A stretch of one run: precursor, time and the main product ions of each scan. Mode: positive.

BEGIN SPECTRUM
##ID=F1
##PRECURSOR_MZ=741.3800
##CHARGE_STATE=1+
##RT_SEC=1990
# mass;RA
95.0849;4
98.9831;4
105.0667;2
116.0011;2
121.1003;4
137.0000;3
155.0092;21
163.1292;2
184.0719;100
185.0756;15
186.0759;5
211.0347;15
237.8387;2
265.2531;3
266.2812;2
270.2785;2
316.1756;3
321.2753;2
342.2472;2
369.1472;2
408.9800;2
558.4799;5
END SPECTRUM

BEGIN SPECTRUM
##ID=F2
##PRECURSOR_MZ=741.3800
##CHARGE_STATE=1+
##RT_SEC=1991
# mass;RA
184.0327;4
364.3862;1
365.3098;2
367.3565;1
377.3028;2
378.3242;2
599.5557;2
600.5372;24
604.5335;1
605.6524;2
617.5457;2
643.6108;1
678.3326;5
682.4766;6
685.5258;2
706.4644;2
722.8902;4
724.2756;100
724.9381;3
END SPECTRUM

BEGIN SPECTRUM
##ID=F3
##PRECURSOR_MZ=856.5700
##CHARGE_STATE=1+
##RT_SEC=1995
# mass;RA
184.0222;100
185.0009;19
186.0739;5
526.3912;1
527.3851;1
544.3816;1
568.3392;1
569.4587;1
570.4267;1
657.5884;10
671.6707;4
769.5294;5
797.6732;1
820.7673;1
821.6537;1
837.7296;1
838.6446;8
839.6121;2
END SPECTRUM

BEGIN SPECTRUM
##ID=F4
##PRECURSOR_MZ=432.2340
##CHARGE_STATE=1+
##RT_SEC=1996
# mass;RA
166.0605;3
167.0379;5
208.9303;3
210.9427;3
268.1696;7
312.2757;12
313.2632;3
318.9107;5
320.9095;19
321.8999;3
322.9639;18
326.2467;7
342.0664;3
343.1008;5
344.0040;11
361.2244;4
375.2331;10
376.2521;22
396.3666;8
413.3362;11
414.3258;27
415.2306;100
END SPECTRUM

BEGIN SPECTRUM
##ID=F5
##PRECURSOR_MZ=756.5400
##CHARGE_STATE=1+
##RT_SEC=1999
# mass;RA
184.0061;100
185.0076;30
186.0040;12
255.1636;6
615.5236;6
697.5824;2
721.4305;1
738.4948;5
739.5283;1
END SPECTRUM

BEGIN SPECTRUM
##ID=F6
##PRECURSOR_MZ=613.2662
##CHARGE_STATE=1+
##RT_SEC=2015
# mass;RA
239.1876;41
327.2538;1
339.9881;14
557.4384;2
594.8267;2
596.2081;100
596.8595;2
END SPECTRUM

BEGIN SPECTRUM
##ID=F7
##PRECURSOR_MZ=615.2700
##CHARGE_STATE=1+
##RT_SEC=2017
# mass;RA
239.1814;24
240.1882;7
241.2409;5
327.3017;2
328.3906;3
339.8896;6
341.2349;5
341.9748;12
475.4401;1
555.6688;1
558.4617;2
559.4904;4
580.5558;1
596.8340;9
598.1799;100
598.8527;4
605.4495;1
607.2281;2
END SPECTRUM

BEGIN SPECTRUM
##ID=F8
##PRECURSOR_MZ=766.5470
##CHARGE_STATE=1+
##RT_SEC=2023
# mass;RA
183.9975;100
184.8808;5
364.2307;7
375.1924;11
377.3352;3
390.2210;2
392.3443;2
403.2493;19
406.2343;5
543.5240;2
581.5810;3
583.3912;3
623.6286;2
624.5378;3
625.5456;70
668.6530;4
679.4663;47
706.5729;14
707.5312;3
748.5251;25
749.5168;36
766.5475;8
END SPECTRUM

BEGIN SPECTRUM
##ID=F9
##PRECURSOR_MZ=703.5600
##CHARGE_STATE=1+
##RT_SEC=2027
# mass;RA
184.0091;100
184.9904;35
186.0208;14
331.1576;1
366.3193;2
545.6611;2
647.4871;3
685.5743;17
686.2645;2
END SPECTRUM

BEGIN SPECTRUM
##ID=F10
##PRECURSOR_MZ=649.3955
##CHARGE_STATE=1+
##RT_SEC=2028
# mass;RA
175.1103;3
184.0719;4
191.1416;9
307.1068;4
331.1070;6
363.1688;27
387.1687;51
419.2308;7
425.1475;1
439.2001;2
443.2307;4
481.2095;18
495.2619;13
535.2966;1
536.2977;5
537.2715;100
551.3243;4
592.3583;7
593.3339;48
649.3960;7
END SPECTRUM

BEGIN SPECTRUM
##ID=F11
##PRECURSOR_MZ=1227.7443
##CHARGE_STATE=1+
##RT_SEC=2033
# mass;RA
520.6122;19
731.5756;15
844.7615;29
862.8534;17
900.5895;12
930.2621;15
985.8042;10
986.7296;16
1006.7996;45
1008.5746;16
1024.6681;34
1042.7069;21
1046.6300;10
1064.6573;21
1065.7727;11
1080.6680;11
1098.6422;22
1154.7063;15
1164.9493;24
1208.9310;18
1209.8744;100
1210.7375;14
END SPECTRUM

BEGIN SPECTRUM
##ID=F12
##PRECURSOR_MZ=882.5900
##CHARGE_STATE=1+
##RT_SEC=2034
# mass;RA
184.0203;100
185.0021;35
186.1076;7
283.0800;6
552.4904;3
556.5722;9
557.6857;11
558.6616;17
621.5536;7
622.5271;36
623.5579;4
683.7421;9
697.7071;6
720.7184;5
795.6385;18
823.5710;3
824.5408;3
846.8633;3
864.0458;7
864.7493;23
865.6991;5
882.5970;13
END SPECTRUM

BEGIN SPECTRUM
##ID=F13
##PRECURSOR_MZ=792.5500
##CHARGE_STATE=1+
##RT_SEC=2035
# mass;RA
184.0104;40
401.2242;3
403.3065;1
505.3578;2
605.5840;15
606.6209;19
607.5834;100
608.6934;1
609.4423;1
651.5599;4
733.5328;2
774.5810;6
END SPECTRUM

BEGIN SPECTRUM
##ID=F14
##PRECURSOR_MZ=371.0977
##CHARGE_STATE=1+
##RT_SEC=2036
# mass;RA
91.0568;13
95.0851;3
137.0951;3
149.0439;3
258.1231;3
266.9977;6
268.9768;8
281.0494;4
285.0076;100
299.0594;5
299.1624;9
300.1643;3
314.1855;71
315.0747;7
315.1881;26
325.3270;19
326.3299;3
340.0020;25
353.3175;3
355.0669;22
355.2237;8
356.2264;3
END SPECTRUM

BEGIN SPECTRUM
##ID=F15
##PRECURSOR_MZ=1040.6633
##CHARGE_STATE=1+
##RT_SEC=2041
# mass;RA
518.5468;1
536.5764;26
554.6088;3
662.8655;2
664.5057;1
698.5948;2
716.6359;1
723.8508;2
768.5615;2
860.7115;14
878.6924;7
929.3549;1
987.5829;1
993.5543;1
1004.4089;1
1006.2650;2
1022.7301;100
1023.6259;2
END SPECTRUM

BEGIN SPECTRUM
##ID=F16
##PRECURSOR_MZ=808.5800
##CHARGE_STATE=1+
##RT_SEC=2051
# mass;RA
184.0156;100
184.9960;11
186.0106;3
480.4139;2
482.3672;8
522.5140;1
537.4055;5
606.5242;1
621.4853;6
623.5507;3
648.5217;3
649.4916;11
650.4552;20
654.5677;1
666.4979;6
667.5507;6
678.4739;2
747.5916;1
749.6056;1
762.5964;2
790.6078;35
791.5825;2
END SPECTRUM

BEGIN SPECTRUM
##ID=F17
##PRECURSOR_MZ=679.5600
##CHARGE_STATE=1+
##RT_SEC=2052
# mass;RA
184.0384;96
185.0423;27
186.0342;8
340.0858;1
551.3409;2
567.3380;12
595.4241;17
605.4196;8
607.4146;8
623.4217;100
624.5704;1
661.4899;98
662.4756;5
END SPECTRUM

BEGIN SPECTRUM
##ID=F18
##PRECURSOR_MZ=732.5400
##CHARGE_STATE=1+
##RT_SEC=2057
# mass;RA
184.0093;100
185.0011;28
186.0222;11
714.4056;1
END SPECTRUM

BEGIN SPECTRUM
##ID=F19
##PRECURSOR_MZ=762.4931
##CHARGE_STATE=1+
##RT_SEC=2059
# mass;RA
184.0061;12
577.5388;25
578.1783;1
621.5112;100
622.2498;4
744.6281;3
END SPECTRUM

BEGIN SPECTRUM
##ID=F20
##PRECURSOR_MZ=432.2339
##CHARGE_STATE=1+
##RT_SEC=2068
# mass;RA
208.9966;3
311.3261;6
312.2799;15
313.3027;3
317.3201;5
319.0238;6
320.8408;29
321.9567;5
322.9183;18
342.1401;4
343.0847;6
344.0456;14
345.2536;4
361.3664;4
375.2856;12
376.2552;25
377.3701;2
396.3306;5
397.3315;3
404.3737;5
414.3305;31
415.2270;100
END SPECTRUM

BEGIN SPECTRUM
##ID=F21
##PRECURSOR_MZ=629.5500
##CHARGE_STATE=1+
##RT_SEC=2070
# mass;RA
145.0226;2
163.1008;2
175.0893;2
189.1139;2
201.1127;2
203.1434;3
204.1357;2
267.2341;4
269.2006;4
270.2044;3
271.2191;8
289.2088;6
327.2458;3
341.3094;100
342.2976;57
343.3187;23
345.2592;24
395.3118;2
555.5246;4
573.4630;6
611.5124;6
612.3663;2
END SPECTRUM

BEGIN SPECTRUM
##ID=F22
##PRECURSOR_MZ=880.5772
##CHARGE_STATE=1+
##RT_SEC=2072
# mass;RA
184.0104;57
538.6370;7
550.4752;2
552.4916;2
556.5399;100
564.7820;1
570.3580;2
605.5062;2
621.5224;8
681.6079;5
695.6172;6
697.7000;3
718.5945;14
793.6545;7
794.5314;2
806.7028;1
820.4769;4
821.6336;13
822.6531;1
845.3843;1
862.6782;14
863.6212;3
END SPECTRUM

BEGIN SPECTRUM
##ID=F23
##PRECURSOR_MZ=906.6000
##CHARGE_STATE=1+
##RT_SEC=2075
# mass;RA
283.0364;22
446.3123;13
517.5212;14
598.4690;14
624.6059;14
636.7543;15
646.6698;100
648.6392;25
666.8258;12
707.6674;16
721.7585;22
754.7914;14
765.5814;14
788.5189;15
803.5334;19
821.6910;26
834.6113;16
847.6277;30
870.4960;16
877.6772;13
888.7311;37
889.6380;49
END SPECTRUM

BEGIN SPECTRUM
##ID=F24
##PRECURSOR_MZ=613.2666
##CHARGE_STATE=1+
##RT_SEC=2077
# mass;RA
221.2555;1
239.1888;41
327.2774;3
340.0043;14
557.4125;5
594.8447;3
596.1928;100
597.0205;2
END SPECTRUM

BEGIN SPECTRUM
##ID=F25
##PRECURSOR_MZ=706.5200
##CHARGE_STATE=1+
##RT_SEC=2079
# mass;RA
184.0136;100
185.0126;28
186.0060;13
340.0065;2
580.3768;1
650.5321;3
688.5450;3
END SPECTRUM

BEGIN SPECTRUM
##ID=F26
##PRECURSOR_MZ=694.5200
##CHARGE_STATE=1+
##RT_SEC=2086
# mass;RA
124.9990;2
184.0720;100
185.0756;26
186.0762;12
END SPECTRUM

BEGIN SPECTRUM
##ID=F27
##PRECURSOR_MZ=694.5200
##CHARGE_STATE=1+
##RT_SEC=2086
# mass;RA
183.9942;100
184.9797;33
186.0143;15
309.2103;1
336.1672;8
337.2842;11
359.2173;3
553.5745;2
570.4294;4
610.4580;1
637.4039;2
638.3979;12
676.4664;5
677.3915;1
END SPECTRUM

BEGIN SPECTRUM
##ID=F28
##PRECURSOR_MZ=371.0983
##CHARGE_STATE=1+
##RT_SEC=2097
# mass;RA
91.0567;11
149.0437;7
188.1993;13
266.9971;5
268.9752;7
281.0479;3
285.0073;100
299.0596;5
301.0577;3
314.1856;2
315.1893;2
325.3262;15
339.0344;3
355.0667;40
END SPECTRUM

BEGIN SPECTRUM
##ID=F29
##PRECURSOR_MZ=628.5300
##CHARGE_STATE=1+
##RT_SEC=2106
# mass;RA
203.1397;4
204.1154;1
253.1834;2
254.2104;3
269.2037;6
270.2089;3
287.2019;1
339.3521;1
340.1411;2
341.2930;100
342.2782;51
343.2471;3
395.3209;2
396.2783;1
572.3967;1
610.5876;3
611.2949;10
END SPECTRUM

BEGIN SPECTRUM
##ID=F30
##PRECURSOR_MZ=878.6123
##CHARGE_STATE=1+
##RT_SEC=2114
# mass;RA
183.9836;3
518.5508;3
536.5042;32
554.4909;5
679.7042;1
693.6106;2
695.5436;7
698.6391;3
716.5643;2
819.5059;34
820.3777;2
842.6263;1
860.6127;100
861.3229;4
END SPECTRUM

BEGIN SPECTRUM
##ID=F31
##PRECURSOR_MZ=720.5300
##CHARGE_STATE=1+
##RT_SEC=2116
# mass;RA
183.9954;100
184.9893;25
186.0095;9
336.1968;2
359.2391;8
360.1996;2
362.2164;27
385.2647;1
579.4718;2
596.4468;2
702.5347;11
END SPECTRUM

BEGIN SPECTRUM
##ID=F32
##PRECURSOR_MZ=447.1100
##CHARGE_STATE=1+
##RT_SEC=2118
# mass;RA
91.0566;8
108.8961;3
149.0212;4
149.0434;33
151.0400;13
165.0897;5
167.0538;12
169.0511;5
180.1814;3
190.2350;3
223.0619;3
225.0409;9
227.0373;4
326.9819;8
341.0154;9
342.0186;6
343.0128;47
359.0242;14
360.0255;11
361.0227;100
409.3032;47
410.3074;35
END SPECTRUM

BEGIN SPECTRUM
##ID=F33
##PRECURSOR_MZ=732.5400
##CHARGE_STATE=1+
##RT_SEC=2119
# mass;RA
184.0129;100
185.0113;31
186.0305;12
714.4372;2
715.5226;1
END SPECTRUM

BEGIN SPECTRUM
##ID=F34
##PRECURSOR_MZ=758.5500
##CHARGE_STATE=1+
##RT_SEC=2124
# mass;RA
184.0194;100
185.0050;29
186.0430;11
617.5544;2
699.5400;1
740.5815;2
END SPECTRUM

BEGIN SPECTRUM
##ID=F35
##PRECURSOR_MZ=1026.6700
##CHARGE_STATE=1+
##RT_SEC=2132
# mass;RA
264.2366;2
520.5114;9
521.5736;12
522.5590;14
540.6216;8
683.7231;3
701.5154;2
702.6726;2
740.4875;3
841.7759;4
844.6667;4
846.5449;4
863.8934;5
864.8070;10
866.6641;2
879.5936;3
907.5770;2
942.5710;3
982.7111;2
990.9277;3
1008.7211;100
1009.6315;4
END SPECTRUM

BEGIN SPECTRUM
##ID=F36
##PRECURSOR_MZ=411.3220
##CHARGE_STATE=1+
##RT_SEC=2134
# mass;RA
133.0511;3
205.1477;2
243.0909;4
271.1422;4
285.1524;3
287.2467;2
299.1611;9
327.2755;5
329.3134;3
332.1826;2
337.3936;3
341.2385;4
351.3365;4
354.3003;4
355.2336;100
365.2906;4
369.1281;11
375.3582;2
383.2545;6
393.2927;39
394.2223;4
396.3600;8
END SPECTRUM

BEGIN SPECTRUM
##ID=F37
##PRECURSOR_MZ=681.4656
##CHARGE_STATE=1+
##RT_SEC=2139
# mass;RA
169.1238;2
184.0105;5
199.0180;4
229.1567;3
251.1163;5
259.0338;6
277.0816;5
279.1573;2
393.2987;4
411.3171;5
501.6115;4
543.3769;32
545.4224;21
557.4851;15
561.3872;56
569.4492;4
597.3840;7
607.5082;11
624.5883;7
625.4194;45
663.5043;100
673.2044;4
END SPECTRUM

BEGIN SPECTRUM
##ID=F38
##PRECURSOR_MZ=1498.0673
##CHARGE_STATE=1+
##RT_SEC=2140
# mass;RA
692.5923;6
718.5399;77
730.5366;3
732.6339;14
768.6140;5
780.5876;100
781.7461;2
782.6627;1
794.6731;13
803.7892;1
806.6350;7
808.6478;1
820.7827;1
901.7434;4
963.7549;7
1439.0452;7
END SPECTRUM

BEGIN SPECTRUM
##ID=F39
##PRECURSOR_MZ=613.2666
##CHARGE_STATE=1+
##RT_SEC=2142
# mass;RA
221.2073;1
239.1610;42
327.2722;2
339.9562;16
501.3988;1
557.3732;12
594.8370;3
596.1736;100
END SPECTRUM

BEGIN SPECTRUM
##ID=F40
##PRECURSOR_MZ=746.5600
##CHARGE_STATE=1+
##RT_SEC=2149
# mass;RA
184.0246;100
185.0136;26
186.0164;12
339.3059;2
359.2457;15
360.2303;2
361.3224;4
362.2745;5
364.3401;2
386.2228;14
388.2316;62
390.2708;2
408.2833;3
492.5099;1
495.3139;1
603.5079;1
605.5372;8
622.5309;3
728.5294;19
729.6612;3
END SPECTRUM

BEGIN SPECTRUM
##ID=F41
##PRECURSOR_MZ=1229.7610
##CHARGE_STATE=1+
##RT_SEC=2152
# mass;RA
366.1758;38
522.6772;12
540.5566;100
750.9507;8
787.6595;7
846.6702;8
861.5274;7
864.7070;63
905.8026;14
1026.1941;9
1026.8580;86
1043.7198;9
1067.8120;26
1082.7789;11
1093.5779;7
1138.8221;9
1173.3164;7
1175.0538;9
1199.3464;7
1211.2142;7
1211.9647;20
1212.8948;11
END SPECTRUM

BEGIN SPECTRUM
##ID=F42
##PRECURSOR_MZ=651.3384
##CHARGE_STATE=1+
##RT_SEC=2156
# mass;RA
181.0993;1
184.0025;4
193.0747;3
277.2231;8
295.2354;75
321.9683;34
341.2842;6
356.9891;1
367.1851;1
403.1817;2
459.3250;3
539.3015;6
594.5227;5
595.3591;85
595.9894;3
632.7066;2
634.2461;100
END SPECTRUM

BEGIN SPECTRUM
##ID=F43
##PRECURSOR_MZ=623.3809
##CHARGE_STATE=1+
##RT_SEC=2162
# mass;RA
104.1064;2
184.0721;2
305.0915;2
361.1536;2
399.1327;4
455.1947;32
511.2571;100
567.3192;13
END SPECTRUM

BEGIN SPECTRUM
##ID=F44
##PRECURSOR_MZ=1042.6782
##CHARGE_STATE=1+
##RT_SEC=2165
# mass;RA
308.2491;1
520.7057;2
538.6019;14
556.5539;100
557.3802;3
718.6345;26
880.6487;42
881.7083;2
1024.0276;1
1024.8077;7
1025.6497;1
END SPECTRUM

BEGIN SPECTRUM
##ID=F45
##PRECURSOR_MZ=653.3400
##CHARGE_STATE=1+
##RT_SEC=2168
# mass;RA
145.1494;1
171.0653;2
185.1568;1
201.1066;2
225.1924;1
277.3477;4
278.3180;2
279.3093;1
295.2674;38
296.2548;16
297.2831;16
321.9787;9
323.0055;7
324.0162;18
341.2897;6
342.3025;1
367.4199;3
369.2576;6
596.4337;8
597.4135;17
634.7942;3
636.2485;100
END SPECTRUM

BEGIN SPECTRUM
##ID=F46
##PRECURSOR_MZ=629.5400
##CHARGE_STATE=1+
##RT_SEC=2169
# mass;RA
163.0723;2
173.1428;3
175.0463;2
189.1664;2
201.1090;3
203.0876;3
267.1902;6
269.1689;3
270.1935;4
271.2047;9
289.2018;6
327.2546;4
341.2697;100
342.2702;53
343.2707;26
345.2393;26
395.3112;3
475.2503;4
555.4645;6
573.4163;13
611.4186;6
612.4070;4
END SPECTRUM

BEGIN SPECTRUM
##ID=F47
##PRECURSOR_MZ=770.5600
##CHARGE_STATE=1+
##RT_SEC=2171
# mass;RA
183.9904;100
184.9845;23
185.9758;11
364.3205;1
386.3037;2
392.3676;2
407.2741;3
431.1561;1
483.3997;2
585.6622;1
627.5599;5
628.5560;5
629.5704;39
646.5737;6
711.5042;3
727.6113;1
735.4301;2
751.9534;2
752.5754;7
753.5307;2
770.5493;4
END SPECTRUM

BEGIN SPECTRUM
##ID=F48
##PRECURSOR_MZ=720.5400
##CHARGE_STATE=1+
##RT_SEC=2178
# mass;RA
183.9900;100
185.0053;31
185.9988;12
238.2191;2
335.3377;1
336.1890;82
337.3444;1
357.2272;4
359.2198;2
360.2559;4
361.2177;2
362.2134;10
364.2899;10
385.2495;36
508.3904;1
558.5662;1
579.5144;5
594.6379;1
596.5806;3
664.5221;2
702.5044;17
703.4417;1
END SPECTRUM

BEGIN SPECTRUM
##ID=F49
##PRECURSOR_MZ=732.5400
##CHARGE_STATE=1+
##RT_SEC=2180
# mass;RA
184.0161;100
184.9973;25
186.0155;10
578.5330;2
591.4435;1
714.5328;2
END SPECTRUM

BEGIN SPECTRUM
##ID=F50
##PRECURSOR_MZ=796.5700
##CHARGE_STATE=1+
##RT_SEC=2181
# mass;RA
183.9796;100
184.9769;24
185.9933;8
361.2761;2
392.2522;3
405.2705;3
436.2769;8
459.3331;2
460.3564;2
509.4234;1
523.4302;2
583.5837;1
611.4923;3
628.6310;3
655.5334;12
672.5106;2
737.4729;2
778.5567;9
779.5838;3
END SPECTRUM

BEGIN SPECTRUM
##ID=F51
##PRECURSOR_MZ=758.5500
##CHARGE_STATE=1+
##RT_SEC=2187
# mass;RA
184.0083;100
185.0031;29
185.9977;11
604.5720;2
617.5986;2
634.5413;2
699.4944;3
740.4896;2
END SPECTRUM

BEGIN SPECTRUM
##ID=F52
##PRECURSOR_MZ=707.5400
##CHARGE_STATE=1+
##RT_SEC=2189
# mass;RA
184.0210;100
185.0098;19
185.9749;2
583.4886;6
595.3453;5
623.5430;1
651.4275;51
689.5640;2
END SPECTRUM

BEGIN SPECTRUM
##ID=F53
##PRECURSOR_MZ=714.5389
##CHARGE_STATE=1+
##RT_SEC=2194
# mass;RA
184.0420;100
185.0387;1
476.3372;3
502.3659;3
531.5156;1
573.5029;74
574.1157;3
654.5181;2
655.5063;15
696.4943;1
END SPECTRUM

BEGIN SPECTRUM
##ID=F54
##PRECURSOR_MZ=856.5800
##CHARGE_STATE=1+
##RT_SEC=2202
# mass;RA
184.0369;100
184.9749;4
282.9478;2
294.0820;2
546.4659;2
550.3487;2
656.7614;2
657.6663;12
671.7639;6
672.7203;4
761.5470;2
762.7061;3
769.5352;3
776.3890;2
795.7078;2
796.5659;8
797.5717;10
798.6031;2
821.4402;1
837.7804;2
838.6884;10
839.6058;3
END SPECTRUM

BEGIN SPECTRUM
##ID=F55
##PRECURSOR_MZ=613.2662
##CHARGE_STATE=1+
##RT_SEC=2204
# mass;RA
221.2798;1
239.1997;33
327.2732;3
339.9942;12
501.3542;8
556.4938;1
557.4279;100
594.6364;2
596.1827;84
597.0726;1
END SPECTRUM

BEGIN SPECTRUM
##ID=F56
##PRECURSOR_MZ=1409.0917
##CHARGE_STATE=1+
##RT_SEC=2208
# mass;RA
685.5115;3
703.5896;67
704.5851;9
705.5958;9
706.5604;78
717.6510;3
720.5579;8
809.6769;2
830.6289;1
886.6488;4
887.6949;5
888.7750;11
889.6125;100
890.2512;4
1350.0515;1
END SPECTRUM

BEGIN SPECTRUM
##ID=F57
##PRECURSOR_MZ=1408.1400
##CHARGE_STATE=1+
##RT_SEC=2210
# mass;RA
685.7172;1
686.5930;2
687.7758;1
703.5863;56
704.6040;100
705.5906;50
706.5338;1
717.7213;2
718.5878;3
719.6654;2
886.6464;25
887.6531;67
888.7507;57
889.6132;1
1349.0782;1
1390.2408;1
END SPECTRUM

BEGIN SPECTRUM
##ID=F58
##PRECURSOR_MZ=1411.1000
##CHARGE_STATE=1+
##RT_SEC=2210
# mass;RA
685.6694;2
686.6934;2
703.6143;34
704.6206;51
705.6369;38
706.5831;42
707.5847;71
708.5702;41
717.7465;1
718.6508;4
719.6713;3
720.6557;5
721.6151;8
722.6254;3
810.7260;2
887.7026;2
888.8324;4
889.6794;41
890.6602;100
891.6597;72
892.6448;1
1352.1818;3
END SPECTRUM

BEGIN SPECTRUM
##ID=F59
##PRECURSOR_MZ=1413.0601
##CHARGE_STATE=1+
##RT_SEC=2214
# mass;RA
704.6654;2
705.7719;3
706.6150;100
707.6149;96
708.5421;4
709.4886;4
720.6183;15
721.6147;13
791.6624;1
792.7777;2
889.6609;6
890.6664;8
891.6797;5
892.6949;3
893.7626;2
1354.0682;5
END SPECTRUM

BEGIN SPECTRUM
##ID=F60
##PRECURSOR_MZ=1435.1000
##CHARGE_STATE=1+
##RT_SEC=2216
# mass;RA
685.6615;2
703.6021;54
704.6628;10
705.6961;6
717.6190;3
728.6213;1
729.6112;1
730.6017;7
731.5963;13
732.5974;69
745.8455;2
746.6096;8
835.7642;1
856.6520;1
886.8040;2
913.7043;5
914.7246;16
915.6732;100
916.5791;2
1376.0715;1
END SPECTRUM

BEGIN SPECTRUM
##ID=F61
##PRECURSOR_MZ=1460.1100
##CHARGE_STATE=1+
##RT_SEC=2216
# mass;RA
685.6396;1
686.6407;3
703.6256;46
704.6307;44
706.6414;3
717.6270;4
718.7345;2
730.6597;3
744.8296;1
754.6494;5
756.5947;62
757.5743;71
770.6919;8
771.6020;9
859.6597;3
860.8010;3
886.8695;1
939.6716;65
940.6741;100
941.6846;1
1401.0209;3
END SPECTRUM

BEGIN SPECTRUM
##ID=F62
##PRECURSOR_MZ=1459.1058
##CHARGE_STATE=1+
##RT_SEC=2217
# mass;RA
685.6257;2
703.5962;56
717.6902;4
756.5732;76
770.5913;7
859.7404;2
880.7023;1
939.6222;100
940.5974;1
1441.2281;1
END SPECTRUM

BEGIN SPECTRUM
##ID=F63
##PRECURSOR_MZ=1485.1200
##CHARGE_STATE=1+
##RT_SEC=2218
# mass;RA
678.6046;1
685.6560;2
703.6224;49
704.6213;6
705.7235;3
717.6443;3
778.6279;2
779.7657;1
780.6429;4
781.6222;11
782.6322;79
796.6256;8
807.7404;1
885.8103;2
886.8705;2
906.6884;1
963.7540;5
964.6759;13
965.7002;100
966.7046;3
1426.1564;2
END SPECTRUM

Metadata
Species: Homo sapiens
Instrument: LTQ Orbitrap Velos
Preparation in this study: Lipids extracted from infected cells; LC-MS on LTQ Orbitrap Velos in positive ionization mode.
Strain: 2B4
Material: cells
Method: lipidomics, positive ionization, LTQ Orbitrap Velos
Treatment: mock infection
Dose: MOI 5
Time: 24 h post-infection
Title: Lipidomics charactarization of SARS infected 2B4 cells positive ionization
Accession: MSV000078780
